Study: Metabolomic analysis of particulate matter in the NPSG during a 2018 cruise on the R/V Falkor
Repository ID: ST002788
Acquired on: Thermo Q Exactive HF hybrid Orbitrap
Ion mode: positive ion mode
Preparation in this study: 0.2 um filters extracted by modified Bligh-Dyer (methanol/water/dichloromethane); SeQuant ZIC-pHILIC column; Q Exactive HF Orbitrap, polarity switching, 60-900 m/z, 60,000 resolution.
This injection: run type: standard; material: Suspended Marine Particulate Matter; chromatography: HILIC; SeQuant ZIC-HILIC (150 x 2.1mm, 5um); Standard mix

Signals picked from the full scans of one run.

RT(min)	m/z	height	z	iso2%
8.84	131.118	2.2e5	-	-
8.84	136.087	2.2e5	-	-
8.84	150.103	2.1e5	-	-
8.84	148.097	2.1e5	-	-
8.84	103.051	2.0e5	-	-
8.84	112.051	1.8e5	-	-
8.84	84.056	1.7e5	-	-
8.84	180.102	1.6e5	-	-
8.84	95.050	1.3e5	-	-
8.84	139.123	1.2e5	-	-
8.84	88.051	1.1e5	-	-
8.84	139.087	1.1e5	-	-
8.84	163.098	1.1e5	-	-
8.84	96.081	1.1e5	-	-
8.84	138.066	1.1e5	-	-
8.84	88.113	1.1e5	-	-
8.84	215.164	9.1e4	-	-
8.84	172.133	8.9e4	-	-
8.84	147.113	8.2e4	-	-
8.84	114.055	8.2e4	-	-
8.84	130.050	7.6e4	-	-
8.84	90.055	7.4e4	-	-
8.84	267.159	7.0e4	-	-
8.84	96.045	6.9e4	-	-
8.84	202.108	6.8e4	-	-
8.84	225.123	5.8e4	-	-
8.85	102.022	2.7e5	-	-
8.85	148.043	1.4e5	-	-
8.85	127.050	9.3e4	-	-
8.85	190.121	6.1e4	-	-
8.85	105.045	4.6e4	-	-
8.87	252.119	2.0e5	-	-
8.87	256.081	1.1e5	-	-
8.87	241.004	7.7e4	-	-
8.87	149.060	5.5e4	-	-
8.87	279.001	5.3e4	-	-
8.87	247.167	5.1e4	-	-
8.87	313.143	4.5e4	-	-
8.88	214.975	1.8e5	-	-
8.88	224.037	1.2e5	-	-
8.88	216.972	7.3e4	-	-
8.88	139.972	5.5e4	-	-
8.88	180.999	4.6e4	-	-
8.88	211.097	4.4e4	-	-
8.90	150.113	4.1e4	-	-
8.91	164.126	4.5e4	-	-
8.94	244.984	1.3e5	-	-
8.94	288.974	7.6e4	-	-
8.94	143.011	5.2e4	-	-
8.94	130.050	4.6e4	-	-
8.94	239.957	4.2e4	-	-
8.94	112.087	3.8e4	-	-
8.96	147.100	2.3e5	-	-
8.96	147.092	5.9e4	-	-
8.97	201.995	1.3e5	-	-
8.97	91.543	4.6e4	-	-
8.99	168.102	5.0e4	-	-
8.99	216.086	4.7e4	-	-
9.00	102.092	1.7e5	-	-
9.00	202.992	1.3e5	-	-
9.00	296.606	6.8e4	-	-
9.00	376.233	5.5e4	-	-
9.00	119.069	4.4e4	-	-
9.02	163.110	1.3e5	-	-
9.02	175.981	7.7e4	-	-
9.02	115.059	6.5e4	-	-
9.02	243.988	6.4e4	-	-
9.02	202.180	5.3e4	-	-
9.02	202.108	5.3e4	-	-
9.02	153.074	5.0e4	-	-
9.03	63.027	8.0e4	-	-
9.03	136.047	6.2e4	-	-
9.03	87.056	5.0e4	-	-
9.03	177.978	3.9e4	-	-
9.05	103.039	7.4e4	-	-
9.05	294.917	5.0e4	-	-
9.05	274.274	5.0e4	-	-
9.05	255.123	4.3e4	-	-
9.05	153.077	3.9e4	-	-
9.06	181.069	1.2e5	-	-
9.06	128.071	4.7e4	-	-
9.08	74.531	5.8e4	-	-
9.08	158.971	4.6e4	-	-
9.08	146.248	4.2e4	-	-
9.08	135.117	4.0e4	-	-
9.08	112.087	4.0e4	-	-
9.09	199.997	2.7e5	-	-
9.09	147.115	2.5e5	-	-
9.09	180.077	1.9e5	-	-
9.09	157.970	1.5e5	-	-
9.09	101.977	1.3e5	-	-
9.09	119.988	8.1e4	-	-
9.09	243.022	5.9e4	-	-
9.09	244.018	5.4e4	-	-
9.09	234.938	5.3e4	-	-
9.09	187.097	5.1e4	-	-
9.09	105.070	4.5e4	-	-
9.11	191.074	1.7e5	-	-
9.11	161.092	1.4e5	-	-
9.11	217.964	1.0e5	-	-
